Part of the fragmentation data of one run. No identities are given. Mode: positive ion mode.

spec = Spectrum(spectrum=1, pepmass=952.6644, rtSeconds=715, MZ=np.array([246.1834, 421.2300, 450.2185, 451.2193, 452.2183, 453.2181, 454.2274]), RelativeIntensity=np.array([4, 5, 100, 40, 38, 12, 5]))

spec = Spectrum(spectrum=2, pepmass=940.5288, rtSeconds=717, MZ=np.array([146.9802, 271.1650, 313.2746, 411.3672, 421.2339, 450.2134, 452.2214, 510.2726, 511.2805, 512.2791, 599.4962, 621.3978, 621.4848, 622.4836, 623.4790, 625.4543, 745.4782, 746.4796, 747.4755, 749.5152, 804.5480, 805.5526, 806.5654, 808.5723, 937.6204, 937.7310, 938.6194, 938.7349]), RelativeIntensity=np.array([38, 9, 7, 8, 10, 13, 9, 30, 11, 12, 11, 10, 49, 22, 7, 6, 57, 20, 7, 10, 100, 42, 12, 22, 12, 65, 8, 44]))

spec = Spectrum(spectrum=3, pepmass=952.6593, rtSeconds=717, MZ=np.array([246.1855, 421.2294, 450.2153, 451.2216, 452.2157, 453.2211]), RelativeIntensity=np.array([3, 6, 100, 32, 41, 10]))

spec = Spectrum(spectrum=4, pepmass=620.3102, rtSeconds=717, MZ=np.array([142.0808, 143.0134, 146.9756, 170.0694, 177.0458, 178.0461, 179.0472, 199.0723, 204.0596, 205.0385, 206.0366, 207.0292, 222.0673, 223.0791, 224.0676, 299.1577, 331.9456, 399.2358, 421.2162, 421.2522, 475.9623, 477.9885, 540.0112, 558.0162, 617.5038, 617.5793, 618.5123, 618.5876]), RelativeIntensity=np.array([14, 9, 7, 10, 28, 9, 8, 58, 6, 100, 14, 20, 75, 7, 9, 20, 7, 13, 11, 7, 8, 8, 17, 9, 7, 11, 10, 11]))

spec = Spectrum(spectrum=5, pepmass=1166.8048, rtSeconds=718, MZ=np.array([184.0708, 222.0636, 223.0709, 224.0651, 343.1188, 435.1543, 437.0467, 437.1717, 438.0925, 438.1765, 439.1823, 450.2172, 465.3323, 493.2362, 547.2593, 549.3009, 550.2950, 551.3076, 661.4246, 662.4333, 703.4705, 756.5381, 766.4891, 773.5395, 774.5590, 804.5396, 815.5955, 867.6959]), RelativeIntensity=np.array([4, 18, 5, 10, 5, 4, 5, 100, 4, 29, 7, 8, 4, 4, 4, 50, 18, 8, 13, 5, 4, 4, 4, 12, 5, 4, 5, 4]))

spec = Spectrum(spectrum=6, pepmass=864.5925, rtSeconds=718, MZ=np.array([146.9793, 184.0664, 246.1832, 311.1953, 365.1506, 367.2601, 399.2459, 421.2315, 450.2153, 451.2200, 452.2297, 453.1558, 453.2343, 454.2275, 455.1781, 455.2366, 465.2579, 466.1908, 466.2608, 500.3630, 500.4469, 734.5315, 782.5648, 861.5775, 861.6339, 862.5137, 862.5933, 864.5991]), RelativeIntensity=np.array([5, 4, 8, 3, 4, 5, 9, 4, 55, 20, 100, 8, 38, 21, 4, 13, 21, 3, 6, 4, 4, 3, 3, 4, 5, 11, 26, 15]))

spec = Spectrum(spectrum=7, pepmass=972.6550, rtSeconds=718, MZ=np.array([146.9799, 158.9630, 184.0782, 246.1828, 421.2351, 450.2234, 451.2010, 452.2188, 574.5094, 669.4096, 745.4019, 745.4511, 766.5203, 767.5450, 804.5448, 805.5685, 833.5900, 851.4136, 851.6066, 852.5654, 911.6112, 912.6323, 969.6583, 969.7386, 969.8135, 970.7225, 970.7806, 972.6663]), RelativeIntensity=np.array([11, 10, 7, 6, 39, 29, 8, 16, 7, 7, 6, 9, 7, 6, 11, 12, 6, 6, 11, 7, 8, 18, 15, 16, 10, 13, 9, 100]))

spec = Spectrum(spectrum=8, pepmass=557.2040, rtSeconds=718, MZ=np.array([131.0897, 146.9806, 153.0836, 177.0777, 203.0420, 221.0556, 234.1769, 248.1523, 248.2021, 264.1930, 271.2082, 278.1686, 321.1426, 322.1450, 377.1830, 421.1384, 421.2300, 422.1758, 422.2364, 423.2325, 554.3365, 554.4073, 554.5787]), RelativeIntensity=np.array([3, 11, 4, 3, 5, 15, 4, 5, 13, 3, 3, 3, 46, 7, 3, 10, 100, 4, 22, 7, 3, 10, 4]))

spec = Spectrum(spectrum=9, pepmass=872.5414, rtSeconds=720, MZ=np.array([146.9801, 164.9909, 313.2744, 421.2295, 450.2195, 489.2335, 599.4999, 600.5047, 603.5302, 621.4837, 622.4916, 623.4849, 625.5106, 745.3047, 745.4783, 746.3873, 746.4881, 747.4760, 749.5162, 804.4152, 804.5546, 805.5563, 806.4863, 806.5503, 808.4830, 808.5818, 809.5638, 869.7172]), RelativeIntensity=np.array([55, 4, 6, 4, 10, 5, 15, 10, 7, 86, 27, 7, 13, 3, 70, 3, 31, 8, 10, 6, 100, 50, 7, 16, 4, 20, 4, 4]))

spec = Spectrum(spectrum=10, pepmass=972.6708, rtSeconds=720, MZ=np.array([246.1871, 377.2074, 421.2339, 438.2185, 450.2086, 452.2173, 472.2052, 556.2578, 621.4891, 720.5259, 745.4474, 804.4809, 804.5616, 806.5382, 851.5720, 851.6263, 852.5896, 911.5845, 911.6587, 912.6500, 914.6903, 968.7722, 969.6832, 969.7616, 969.8484, 970.7675, 970.8068, 972.6689]), RelativeIntensity=np.array([3, 3, 15, 6, 21, 10, 8, 3, 6, 4, 6, 4, 9, 4, 5, 6, 6, 4, 7, 6, 4, 4, 10, 10, 4, 6, 6, 100]))

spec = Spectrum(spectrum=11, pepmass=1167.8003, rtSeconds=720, MZ=np.array([184.0723, 222.0682, 224.0644, 421.2304, 435.1471, 437.1753, 438.1758, 439.1695, 450.2234, 465.3324, 466.3389, 493.2338, 549.2980, 550.3032, 551.3058, 661.3546, 661.4234, 662.4233, 773.5560, 782.5613, 804.5620, 805.5623, 815.6124, 816.6057, 885.6525, 945.7286, 1106.7650, 1167.8038]), RelativeIntensity=np.array([9, 23, 7, 6, 7, 100, 27, 8, 6, 8, 5, 6, 79, 21, 8, 7, 14, 9, 19, 6, 7, 5, 8, 6, 6, 5, 7, 7]))

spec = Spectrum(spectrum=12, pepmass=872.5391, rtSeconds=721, MZ=np.array([146.9801, 164.9984, 184.0755, 313.2809, 441.2450, 450.2179, 489.2334, 599.5089, 600.5176, 601.5150, 603.5321, 621.3356, 621.4863, 622.3928, 622.4879, 623.4940, 625.5205, 745.4839, 746.4803, 747.4882, 749.5104, 804.5532, 805.5617, 806.5644, 808.5884, 870.6935]), RelativeIntensity=np.array([59, 6, 4, 5, 4, 4, 6, 14, 6, 3, 5, 4, 76, 5, 29, 6, 11, 65, 25, 9, 9, 100, 52, 14, 20, 3]))

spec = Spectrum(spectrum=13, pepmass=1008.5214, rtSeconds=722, MZ=np.array([146.9796, 421.2293, 441.2402, 450.2195, 452.2094, 468.2120, 510.2609, 599.5117, 621.3922, 621.4780, 622.4837, 625.5098, 745.4835, 746.4307, 746.4752, 747.4813, 749.4717, 749.5151, 804.5507, 805.5604, 806.5125, 806.5616, 808.5887, 809.5918, 811.6135, 872.4937, 873.5487, 1006.7572]), RelativeIntensity=np.array([44, 24, 6, 18, 7, 11, 15, 13, 7, 26, 21, 8, 24, 6, 16, 8, 6, 10, 100, 53, 8, 11, 23, 11, 7, 9, 7, 7]))

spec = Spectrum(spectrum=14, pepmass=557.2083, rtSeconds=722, MZ=np.array([146.9841, 156.1440, 160.1061, 164.9983, 203.0376, 221.0572, 248.2008, 321.1426, 421.1548, 421.2278, 422.2060, 422.2369, 554.4139, 554.5583]), RelativeIntensity=np.array([21, 3, 4, 4, 6, 10, 12, 37, 3, 100, 9, 18, 7, 3]))

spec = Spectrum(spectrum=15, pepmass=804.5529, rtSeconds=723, MZ=np.array([146.9805, 164.9915, 184.0722, 313.2749, 489.2432, 599.5032, 600.5110, 603.5380, 621.4855, 622.4906, 623.4961, 625.5168, 745.4798, 746.4830, 747.4875, 749.5109, 804.5547]), RelativeIntensity=np.array([73, 5, 25, 9, 4, 17, 8, 4, 100, 40, 9, 10, 53, 23, 6, 8, 55]))

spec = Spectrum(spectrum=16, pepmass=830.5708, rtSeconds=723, MZ=np.array([146.9809, 184.0721, 339.2803, 421.2282, 489.2241, 513.2509, 526.3182, 548.3150, 583.4736, 623.5037, 624.5075, 625.5128, 626.5278, 645.3619, 645.4841, 646.4891, 647.4985, 648.5038, 649.5151, 650.5137, 766.5299, 769.4838, 770.4799, 771.4941, 772.4916, 773.5076, 828.5482, 830.5726]), RelativeIntensity=np.array([100, 15, 6, 13, 7, 4, 4, 3, 3, 13, 3, 17, 6, 4, 45, 28, 74, 29, 12, 4, 5, 19, 10, 31, 14, 9, 13, 46]))

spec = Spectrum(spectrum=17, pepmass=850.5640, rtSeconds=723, MZ=np.array([146.9819, 421.2392, 436.2069, 438.2037, 450.1628, 450.2116, 451.2217, 452.2113, 577.5214, 599.5024, 600.5153, 668.2612, 668.3881, 669.3991, 670.3989, 671.5016, 721.4754, 723.4012, 723.5002, 724.4999, 725.5164, 781.5546, 782.5559, 783.4670, 783.5865, 784.5792, 848.4312, 848.5778]), RelativeIntensity=np.array([84, 16, 15, 9, 12, 30, 13, 14, 23, 31, 8, 9, 33, 16, 23, 13, 9, 8, 45, 20, 9, 10, 50, 10, 40, 13, 14, 100]))

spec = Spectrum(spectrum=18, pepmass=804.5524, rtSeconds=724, MZ=np.array([146.9802, 164.9913, 184.0722, 313.2736, 489.2332, 599.5050, 600.4996, 603.5347, 621.4846, 622.4878, 623.4933, 625.5173, 745.3372, 745.4796, 746.4764, 747.4805, 749.5101, 804.5511]), RelativeIntensity=np.array([71, 4, 29, 9, 5, 18, 7, 4, 100, 42, 11, 9, 3, 55, 23, 6, 7, 52]))

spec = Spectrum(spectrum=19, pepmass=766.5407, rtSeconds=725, MZ=np.array([107.0650, 109.0970, 146.9453, 146.9800, 164.9931, 184.0323, 184.0730, 185.0776, 186.0682, 369.2957, 421.2311, 427.2049, 461.2555, 465.2422, 561.3702, 561.4141, 561.4912, 562.4952, 583.3290, 583.4728, 584.2975, 584.4755, 585.4857, 707.4725, 708.4570, 709.4528, 763.6475, 766.5342]), RelativeIntensity=np.array([4, 8, 7, 100, 10, 5, 91, 8, 4, 12, 20, 4, 5, 6, 4, 7, 32, 9, 4, 48, 5, 23, 8, 32, 10, 5, 4, 27]))

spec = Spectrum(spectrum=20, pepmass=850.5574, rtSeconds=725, MZ=np.array([146.9799, 246.1820, 265.2443, 421.2230, 436.2012, 450.2159, 451.2272, 452.2217, 577.5035, 578.5249, 599.5009, 600.4974, 601.5191, 668.3838, 669.3663, 670.3916, 671.4924, 723.4960, 724.4624, 724.5058, 778.5386, 780.5613, 782.5647, 783.4919, 783.5834, 784.5937, 848.5741, 850.5690]), RelativeIntensity=np.array([71, 11, 9, 9, 16, 50, 21, 23, 13, 9, 31, 18, 10, 30, 12, 18, 9, 43, 10, 13, 9, 14, 67, 9, 22, 14, 100, 56]))

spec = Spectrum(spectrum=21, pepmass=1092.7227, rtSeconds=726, MZ=np.array([272.1454, 421.2342, 422.2302, 437.3376, 438.2306, 450.2256, 451.1737, 451.2263, 452.2137, 453.2211, 510.2767, 668.3864, 669.4083, 745.4410, 745.4806, 782.5655, 783.5920, 804.5404, 804.5922, 805.5623, 808.5775, 869.4753, 875.5185, 886.5646, 981.5919, 1089.7853, 1090.7186, 1092.7220]), RelativeIntensity=np.array([6, 39, 25, 12, 10, 46, 9, 14, 20, 7, 8, 15, 9, 6, 7, 12, 11, 20, 10, 9, 8, 8, 6, 6, 7, 10, 7, 100]))

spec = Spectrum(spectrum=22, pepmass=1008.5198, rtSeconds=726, MZ=np.array([146.9791, 421.2316, 422.2367, 450.2080, 510.2771, 512.2690, 599.5063, 603.5402, 621.4816, 622.4930, 623.4910, 625.5047, 745.4775, 746.4305, 746.4824, 747.4781, 749.5038, 804.3843, 804.5535, 805.4331, 805.4932, 805.5554, 806.5520, 807.5526, 808.5848, 809.6065, 810.5827, 811.5311]), RelativeIntensity=np.array([30, 20, 7, 9, 7, 6, 9, 6, 33, 20, 6, 8, 33, 9, 19, 6, 13, 8, 100, 7, 19, 63, 20, 5, 29, 9, 8, 5]))

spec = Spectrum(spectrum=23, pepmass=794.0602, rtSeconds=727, MZ=np.array([146.9792, 184.0720, 185.0756, 186.0788, 421.2321, 609.4830, 621.4802, 622.4854, 723.4896, 733.4773, 734.4848, 745.4807, 746.4763, 778.5336, 780.5322, 782.5658, 783.5771, 784.5655, 790.6550, 791.6422, 792.5515]), RelativeIntensity=np.array([20, 100, 9, 4, 5, 8, 7, 4, 4, 10, 3, 7, 4, 3, 4, 12, 8, 3, 3, 4, 17]))

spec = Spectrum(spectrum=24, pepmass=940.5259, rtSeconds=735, MZ=np.array([146.9797, 158.9617, 226.9493, 313.2727, 362.9165, 430.9080, 498.8959, 566.8865, 599.5056, 600.5110, 621.3886, 621.4807, 622.4873, 623.4916, 625.5068, 745.3715, 745.4809, 746.3865, 746.4813, 747.4700, 749.5117, 804.5470, 805.5531, 806.5594, 807.5558, 808.5798, 809.5799, 810.6114]), RelativeIntensity=np.array([41, 6, 27, 5, 9, 10, 5, 4, 10, 5, 8, 53, 25, 7, 8, 8, 53, 5, 28, 7, 12, 100, 53, 14, 5, 19, 4, 4]))

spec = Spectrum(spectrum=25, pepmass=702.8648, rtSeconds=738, MZ=np.array([158.9631, 184.0717, 185.0725, 200.9513, 226.9492, 227.9595, 362.9182, 430.9189]), RelativeIntensity=np.array([29, 91, 4, 5, 100, 6, 7, 4]))

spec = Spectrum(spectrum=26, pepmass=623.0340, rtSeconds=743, MZ=np.array([204.9698, 245.9324, 269.9316, 287.9472, 289.9410, 311.9464, 331.9550, 332.9350, 351.9559, 352.9489, 353.9559, 373.9661, 393.9691, 413.9781, 415.9751, 421.2379, 455.9838, 457.9829, 475.9924, 477.9892, 478.9885, 539.8919, 540.0052, 540.9786, 541.0073, 558.0176, 602.0173, 623.0334]), RelativeIntensity=np.array([5, 6, 6, 10, 11, 5, 10, 6, 13, 6, 7, 6, 31, 11, 11, 5, 26, 8, 29, 42, 6, 7, 98, 12, 11, 26, 7, 100]))

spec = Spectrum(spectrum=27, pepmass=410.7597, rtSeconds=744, MZ=np.array([124.9979, 163.0137, 181.0304, 184.0422, 184.0730, 185.0816, 189.0057, 203.0213, 216.9737, 239.2341, 258.0405, 313.2025, 319.1966, 321.2146, 331.2184, 335.1560, 337.2023, 338.2079, 339.2168, 343.1148, 343.1906, 344.1964, 353.1661, 355.2155, 357.2234, 359.2488, 361.2044, 362.2042]), RelativeIntensity=np.array([24, 36, 11, 5, 18, 6, 13, 6, 9, 4, 5, 6, 8, 5, 6, 6, 63, 18, 16, 6, 100, 21, 6, 13, 7, 8, 39, 19]))

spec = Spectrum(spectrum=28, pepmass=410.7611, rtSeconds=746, MZ=np.array([124.9979, 163.0146, 181.0217, 184.0730, 189.0057, 216.9749, 319.1894, 321.2102, 331.2165, 337.1396, 337.2025, 338.2043, 339.2211, 343.1924, 344.1989, 345.2010, 355.2148, 356.2116, 357.2103, 357.2366, 359.2472, 361.2058, 362.1690, 362.2052, 363.2182]), RelativeIntensity=np.array([9, 27, 9, 14, 4, 5, 11, 4, 10, 5, 66, 11, 16, 100, 27, 5, 10, 5, 7, 5, 6, 47, 4, 7, 5]))

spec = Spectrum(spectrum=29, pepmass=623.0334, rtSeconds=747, MZ=np.array([269.9298, 287.9468, 289.9413, 290.9272, 291.9377, 292.9233, 309.9465, 331.9530, 333.9495, 349.9638, 351.9540, 353.9541, 373.9540, 393.9684, 395.9680, 413.9763, 415.9742, 416.9649, 421.2370, 455.9857, 457.9763, 475.9927, 477.9864, 478.9907, 540.0057, 541.0121, 558.0153, 623.0337]), RelativeIntensity=np.array([4, 6, 7, 6, 5, 6, 4, 15, 5, 5, 9, 6, 5, 24, 5, 16, 19, 5, 5, 19, 7, 23, 41, 7, 100, 10, 33, 95]))

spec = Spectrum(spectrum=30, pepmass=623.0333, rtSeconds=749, MZ=np.array([125.9905, 245.9386, 287.9497, 289.9452, 290.9273, 291.9373, 329.9639, 331.9514, 333.9485, 351.9616, 352.9375, 353.9545, 371.9691, 393.9657, 395.9609, 413.9753, 415.9713, 421.2340, 455.9876, 457.9885, 475.9921, 477.9891, 478.9970, 540.0057, 541.0073, 558.0131, 559.0209, 623.0306]), RelativeIntensity=np.array([5, 4, 4, 5, 4, 4, 6, 11, 5, 10, 4, 4, 5, 19, 4, 14, 12, 4, 21, 7, 26, 40, 4, 100, 12, 29, 4, 84]))

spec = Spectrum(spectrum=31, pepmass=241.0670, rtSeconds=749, MZ=np.array([125.0148, 127.0089, 136.9269, 154.9394, 162.9447, 172.9443, 180.9483, 190.9620, 198.9682, 199.9707, 216.9341, 216.9777, 218.9783, 220.9718, 222.9568, 234.9882]), RelativeIntensity=np.array([4, 4, 3, 7, 23, 6, 9, 51, 33, 3, 8, 100, 4, 9, 3, 5]))

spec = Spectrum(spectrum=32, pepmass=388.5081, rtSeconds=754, MZ=np.array([141.9639, 161.0925, 162.0088, 176.9596, 178.9733, 190.1135, 191.1402, 199.9064, 204.9892, 218.0043, 238.9165, 250.9337, 266.9227, 268.9698, 269.1001, 269.1475, 270.1566, 294.1613, 297.0229, 311.1956, 314.8823, 321.0972, 327.0705, 331.2125, 337.1145, 343.2078, 362.9078, 372.0828]), RelativeIntensity=np.array([5, 9, 6, 5, 10, 5, 17, 5, 21, 5, 8, 5, 5, 5, 7, 100, 7, 5, 6, 5, 6, 5, 22, 7, 6, 6, 7, 7]))

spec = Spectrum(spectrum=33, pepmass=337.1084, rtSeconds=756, MZ=np.array([102.9250, 118.9259, 131.9283, 144.9911, 155.8606, 162.9332, 169.0232, 175.1067, 180.9494, 181.0381, 181.9606, 190.9609, 194.0069, 198.9659, 210.9240, 216.9765, 233.9964, 234.9901, 235.9844, 239.9959, 258.8765, 268.8693, 273.0356, 281.0444, 288.8601, 299.0569, 313.2107, 315.1304]), RelativeIntensity=np.array([5, 5, 4, 4, 5, 9, 5, 5, 6, 4, 4, 13, 5, 39, 5, 100, 4, 8, 4, 6, 4, 4, 11, 5, 5, 10, 7, 4]))

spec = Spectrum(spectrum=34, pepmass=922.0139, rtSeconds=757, MZ=np.array([231.1731, 269.1281, 269.1563, 297.2521, 300.1835, 301.1406, 302.1440, 317.9505, 421.2285, 422.2380, 470.1523, 483.1978, 489.1447, 622.0067, 622.0576, 643.8799, 644.0090, 644.9727, 645.0140, 748.1855, 763.7885, 789.9431, 843.2331, 872.7298, 922.0206]), RelativeIntensity=np.array([3, 2, 3, 3, 2, 26, 3, 2, 3, 3, 2, 2, 3, 3, 4, 3, 35, 4, 3, 2, 2, 2, 2, 2, 100]))

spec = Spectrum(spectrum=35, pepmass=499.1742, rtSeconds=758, MZ=np.array([184.0780, 188.9218, 212.9477, 214.8922, 214.9369, 222.9464, 231.1761, 232.9467, 240.9546, 241.9564, 250.9762, 252.9927, 258.9672, 259.9693, 260.9651, 268.9855, 271.0000, 272.9253, 273.0050, 289.0111, 294.9926, 297.0168, 298.0121, 298.9980, 315.0263, 355.1209, 371.0846, 455.1901]), RelativeIntensity=np.array([7, 9, 7, 9, 28, 7, 11, 18, 75, 11, 8, 7, 19, 7, 13, 18, 65, 8, 8, 33, 13, 100, 13, 14, 36, 7, 13, 8]))

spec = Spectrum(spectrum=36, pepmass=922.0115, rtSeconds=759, MZ=np.array([289.0152, 301.0947, 301.1403, 302.1497, 421.1505, 421.2237, 481.1189, 489.1490, 558.5519, 621.9741, 622.0151, 644.0168, 644.9522, 645.0153, 668.3591, 677.8616, 701.7798, 727.4485, 768.4032, 784.2975, 789.9566, 790.0034, 814.0152, 841.5336, 868.8883, 922.0154]), RelativeIntensity=np.array([2, 2, 12, 4, 2, 3, 2, 4, 2, 2, 4, 30, 3, 5, 2, 3, 2, 2, 2, 2, 2, 3, 2, 2, 2, 100]))

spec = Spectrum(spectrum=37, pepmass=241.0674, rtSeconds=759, MZ=np.array([98.9719, 102.9232, 118.9174, 126.9788, 127.0148, 131.9761, 136.9308, 154.9445, 156.9262, 158.0689, 162.9450, 172.9510, 180.0676, 180.9563, 189.0471, 190.9627, 191.0416, 198.9691, 208.9839, 209.0556, 209.0775, 210.9232, 216.9780, 217.9829, 218.9806, 220.9761, 222.0809, 234.9895]), RelativeIntensity=np.array([4, 5, 7, 4, 10, 5, 8, 5, 4, 4, 19, 4, 5, 12, 5, 48, 4, 31, 4, 6, 5, 5, 100, 10, 6, 4, 4, 12]))

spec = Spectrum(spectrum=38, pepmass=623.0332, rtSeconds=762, MZ=np.array([125.9876, 287.9451, 289.9417, 290.9256, 291.9368, 309.9523, 311.9474, 329.9543, 331.9509, 333.9474, 351.9547, 353.9558, 373.9633, 391.9714, 393.9691, 395.9672, 413.9729, 415.9718, 455.9841, 457.9853, 475.9903, 477.9878, 478.9824, 540.0068, 541.0103, 558.0159, 559.0217, 623.0344]), RelativeIntensity=np.array([6, 5, 11, 5, 4, 4, 5, 5, 13, 5, 9, 6, 5, 4, 27, 5, 15, 16, 21, 8, 27, 37, 5, 100, 14, 37, 5, 97]))

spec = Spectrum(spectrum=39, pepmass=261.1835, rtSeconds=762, MZ=np.array([105.0665, 107.0833, 131.0687, 131.0908, 133.0638, 133.0987, 134.0701, 147.0822, 148.0862, 159.0667, 160.0745, 161.0972, 162.0757, 162.0979, 162.9487, 162.9925, 167.0222, 172.9461, 175.1093, 180.9536, 190.9628, 198.9696, 214.9266, 216.9780, 221.9833, 231.1710, 234.9894, 236.8894]), RelativeIntensity=np.array([24, 5, 4, 5, 7, 20, 4, 7, 5, 5, 6, 100, 5, 15, 9, 4, 6, 5, 25, 10, 13, 25, 4, 78, 4, 13, 6, 4]))

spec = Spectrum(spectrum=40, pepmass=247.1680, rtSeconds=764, MZ=np.array([107.0490, 121.0614, 135.0788, 148.0844, 152.0599, 153.0866, 176.0586, 176.0813, 177.0876, 178.8976, 188.9246, 190.9595, 196.9259, 204.9329, 206.9304, 212.9444, 214.8901, 214.9400, 215.9422, 216.9500, 216.9770, 222.9473, 224.9332, 230.9567, 232.9493, 238.9472, 240.9560]), RelativeIntensity=np.array([3, 5, 6, 6, 3, 8, 3, 16, 9, 3, 14, 5, 15, 4, 7, 12, 4, 100, 14, 3, 7, 4, 4, 4, 30, 3, 20]))

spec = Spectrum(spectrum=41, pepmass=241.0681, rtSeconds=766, MZ=np.array([98.9852, 125.0152, 126.0192, 127.0088, 128.0538, 155.9727, 161.0907, 162.9475, 164.9527, 165.0281, 172.9500, 176.9700, 178.9643, 180.9602, 190.9420, 190.9633, 196.2068, 198.9208, 198.9663, 203.8626, 207.0159, 209.0166, 216.9756, 217.9811, 218.9807, 221.9699, 222.0886, 234.9872]), RelativeIntensity=np.array([5, 7, 9, 19, 4, 5, 5, 29, 5, 4, 11, 4, 8, 12, 10, 20, 4, 4, 36, 4, 4, 4, 100, 4, 8, 4, 8, 5]))

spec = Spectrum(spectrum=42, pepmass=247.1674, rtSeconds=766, MZ=np.array([105.0562, 107.0495, 135.0697, 149.0989, 153.0868, 176.0859, 177.0904, 178.0973, 178.9173, 188.9249, 196.9274, 198.9684, 206.9251, 212.9456, 214.9380, 215.9255, 215.9474, 216.9513, 216.9831, 222.9443, 224.9048, 224.9272, 231.9287, 232.9505, 237.9480, 238.9396, 240.9533, 247.1676]), RelativeIntensity=np.array([5, 3, 3, 6, 7, 12, 20, 5, 6, 14, 16, 4, 8, 6, 100, 3, 4, 4, 11, 4, 3, 4, 4, 21, 6, 4, 17, 9]))

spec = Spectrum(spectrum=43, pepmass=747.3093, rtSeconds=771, MZ=np.array([146.9755, 203.0430, 221.0467, 321.1415, 421.2313, 422.2354, 423.2377]), RelativeIntensity=np.array([7, 4, 4, 18, 100, 27, 4]))

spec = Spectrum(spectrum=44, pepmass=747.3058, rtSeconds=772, MZ=np.array([221.0539, 321.1423, 322.1407, 421.1197, 421.2317, 422.2332, 423.2430]), RelativeIntensity=np.array([6, 23, 7, 3, 100, 26, 5]))

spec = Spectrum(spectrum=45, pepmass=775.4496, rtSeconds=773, MZ=np.array([221.0367, 321.0949, 321.1436, 377.1512, 377.2066, 378.1962, 421.2309, 422.2411, 423.2166, 489.1642, 491.1425, 622.0182]), RelativeIntensity=np.array([4, 4, 21, 3, 37, 6, 100, 21, 4, 3, 4, 5]))

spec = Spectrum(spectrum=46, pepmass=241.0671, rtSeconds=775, MZ=np.array([102.9192, 113.9648, 118.9165, 119.0840, 125.0069, 127.0086, 129.0735, 133.0985, 136.9282, 140.9519, 140.9923, 153.0289, 156.9813, 162.9434, 172.9482, 180.9460, 180.9639, 190.9544, 198.9644, 216.9313, 216.9734, 217.9765, 234.9927]), RelativeIntensity=np.array([4, 4, 9, 4, 5, 8, 5, 4, 11, 8, 5, 7, 4, 8, 7, 7, 12, 31, 28, 6, 100, 4, 6]))

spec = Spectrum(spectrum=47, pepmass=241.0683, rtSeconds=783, MZ=np.array([95.0890, 100.0797, 113.9612, 126.0191, 127.0093, 162.9478, 165.0316, 167.0491, 172.9571, 178.9661, 179.9600, 180.0477, 180.9600, 185.1076, 190.9642, 191.0387, 193.0756, 195.0473, 198.7824, 198.9605, 202.9491, 216.9783, 234.9941]), RelativeIntensity=np.array([5, 5, 6, 7, 19, 7, 7, 8, 8, 8, 5, 9, 8, 5, 14, 5, 7, 5, 6, 18, 5, 100, 8]))

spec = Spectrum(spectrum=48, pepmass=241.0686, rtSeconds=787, MZ=np.array([118.9228, 127.0126, 149.0283, 154.0206, 154.9357, 156.9672, 157.9810, 161.0918, 162.9391, 180.9576, 181.0780, 190.9622, 198.1164, 198.9675, 200.9723, 204.0018, 204.9812, 207.1044, 212.9884, 216.9778, 222.0784]), RelativeIntensity=np.array([4, 6, 6, 5, 6, 4, 5, 5, 10, 11, 6, 11, 4, 19, 5, 4, 6, 5, 4, 100, 5]))

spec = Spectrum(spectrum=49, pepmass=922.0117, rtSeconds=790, MZ=np.array([269.1051, 271.1560, 301.1361, 302.1412, 344.1456, 411.9189, 421.1809, 421.2271, 422.2166, 527.2237, 566.9650, 644.0157, 645.0162, 789.9822, 791.0025, 922.0107]), RelativeIntensity=np.array([1, 1, 5, 2, 1, 1, 1, 3, 1, 1, 1, 17, 4, 4, 1, 100]))

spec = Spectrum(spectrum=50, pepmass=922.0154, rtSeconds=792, MZ=np.array([269.1618, 288.9631, 301.1368, 302.1541, 303.1137, 304.1481, 337.1088, 421.2234, 623.0471, 644.0145, 645.0210, 677.9753, 693.4804, 790.0172, 922.0113]), RelativeIntensity=np.array([1, 2, 2, 1, 2, 1, 1, 5, 1, 14, 6, 1, 1, 2, 100]))

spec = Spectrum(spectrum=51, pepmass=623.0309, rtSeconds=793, MZ=np.array([125.9892, 269.9365, 287.9471, 289.9426, 290.9279, 329.9555, 331.9529, 333.9429, 351.9588, 353.9561, 371.9652, 373.9660, 393.9704, 395.9689, 411.9820, 413.9773, 415.9722, 455.9892, 457.9799, 475.9909, 476.9946, 477.9898, 478.9898, 540.0054, 541.0109, 558.0170, 559.0220, 623.0327]), RelativeIntensity=np.array([5, 5, 5, 7, 4, 4, 11, 4, 10, 4, 4, 5, 22, 4, 4, 14, 12, 20, 5, 28, 4, 37, 4, 100, 15, 35, 5, 87]))

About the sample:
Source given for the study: animalia
MS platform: maXis
Preparation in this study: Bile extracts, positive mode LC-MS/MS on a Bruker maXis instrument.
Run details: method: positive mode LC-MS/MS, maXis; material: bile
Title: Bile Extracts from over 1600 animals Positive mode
